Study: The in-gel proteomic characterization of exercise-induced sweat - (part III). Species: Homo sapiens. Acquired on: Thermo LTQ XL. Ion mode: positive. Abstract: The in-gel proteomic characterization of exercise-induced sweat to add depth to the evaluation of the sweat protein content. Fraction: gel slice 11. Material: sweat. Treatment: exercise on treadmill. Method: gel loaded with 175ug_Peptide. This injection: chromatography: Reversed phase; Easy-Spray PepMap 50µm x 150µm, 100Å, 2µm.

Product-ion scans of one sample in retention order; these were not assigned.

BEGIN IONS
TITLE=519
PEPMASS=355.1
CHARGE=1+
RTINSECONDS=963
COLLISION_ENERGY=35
260.9 3
267.0 100
284.9 12
336.8 18
337.8 3
339.1 4
354.7 2
END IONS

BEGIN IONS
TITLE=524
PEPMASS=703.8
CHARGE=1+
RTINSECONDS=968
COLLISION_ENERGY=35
294.9 13
430.9 15
566.9 58
567.8 39
589.0 38
589.8 67
608.8 22
609.7 46
627.7 13
667.7 19
685.0 53
685.8 100
686.7 23
703.6 16
END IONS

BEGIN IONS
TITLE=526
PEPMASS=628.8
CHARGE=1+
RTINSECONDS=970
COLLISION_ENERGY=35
424.5 11
425.1 18
491.5 11
492.3 12
493.0 27
513.9 31
514.9 26
534.2 12
534.8 51
584.1 12
592.1 20
593.0 12
609.7 100
610.7 93
END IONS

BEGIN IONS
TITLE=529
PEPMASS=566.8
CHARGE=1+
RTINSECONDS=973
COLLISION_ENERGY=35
429.6 5
430.9 100
452.1 12
452.9 19
470.8 5
472.7 50
490.6 5
503.4 4
531.1 6
548.1 36
548.9 73
549.9 12
558.0 5
566.6 13
END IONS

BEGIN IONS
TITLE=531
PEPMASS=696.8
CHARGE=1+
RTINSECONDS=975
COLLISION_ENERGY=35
560.8 100
561.4 2
581.9 3
582.8 17
600.8 4
602.8 28
620.4 4
633.9 3
653.1 3
660.9 3
676.7 4
678.2 12
679.0 34
696.5 5
END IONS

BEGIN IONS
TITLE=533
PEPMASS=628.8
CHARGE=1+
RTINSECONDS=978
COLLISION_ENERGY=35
424.9 24
492.0 15
493.0 22
513.8 33
514.8 28
533.6 20
534.9 55
552.1 10
581.9 10
591.6 9
593.0 13
609.6 76
610.6 100
611.5 17
END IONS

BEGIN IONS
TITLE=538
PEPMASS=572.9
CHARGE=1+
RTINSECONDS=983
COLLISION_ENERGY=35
436.3 7
437.0 35
457.7 3
458.8 44
476.6 5
477.8 5
478.9 34
534.4 3
536.9 13
552.5 11
554.1 24
554.8 100
555.7 14
572.7 19
END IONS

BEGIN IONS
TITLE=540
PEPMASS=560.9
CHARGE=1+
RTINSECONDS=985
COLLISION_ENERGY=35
424.1 8
425.0 22
446.1 10
446.9 13
464.9 11
466.0 14
466.8 52
499.5 8
500.4 13
516.8 8
541.9 45
542.8 100
543.9 9
560.8 20
END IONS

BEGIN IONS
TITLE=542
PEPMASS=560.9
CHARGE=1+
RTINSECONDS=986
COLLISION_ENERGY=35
424.1 8
424.9 17
447.0 13
466.0 11
466.9 54
484.0 8
500.2 21
501.3 8
524.7 10
541.9 32
542.8 100
543.6 21
551.3 7
560.6 19
END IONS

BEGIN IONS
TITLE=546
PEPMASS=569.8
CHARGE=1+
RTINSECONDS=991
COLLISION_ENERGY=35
432.5 9
454.8 37
455.8 21
472.8 13
475.1 18
476.0 16
509.2 37
510.3 10
524.8 7
534.0 16
550.9 54
551.8 100
552.9 9
569.8 21
END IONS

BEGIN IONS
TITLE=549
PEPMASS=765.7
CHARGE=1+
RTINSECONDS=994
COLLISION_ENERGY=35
560.9 30
628.8 39
629.8 30
650.4 11
651.1 70
652.0 67
670.8 14
671.7 23
719.9 12
729.3 15
746.7 80
747.6 100
748.7 33
765.7 22
END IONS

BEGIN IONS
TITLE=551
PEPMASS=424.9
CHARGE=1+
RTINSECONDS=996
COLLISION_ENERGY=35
158.9 100
289.1 7
311.0 6
330.9 43
379.6 5
381.1 12
389.0 7
394.9 6
404.9 7
406.0 36
406.8 87
407.9 21
416.0 6
424.9 13
END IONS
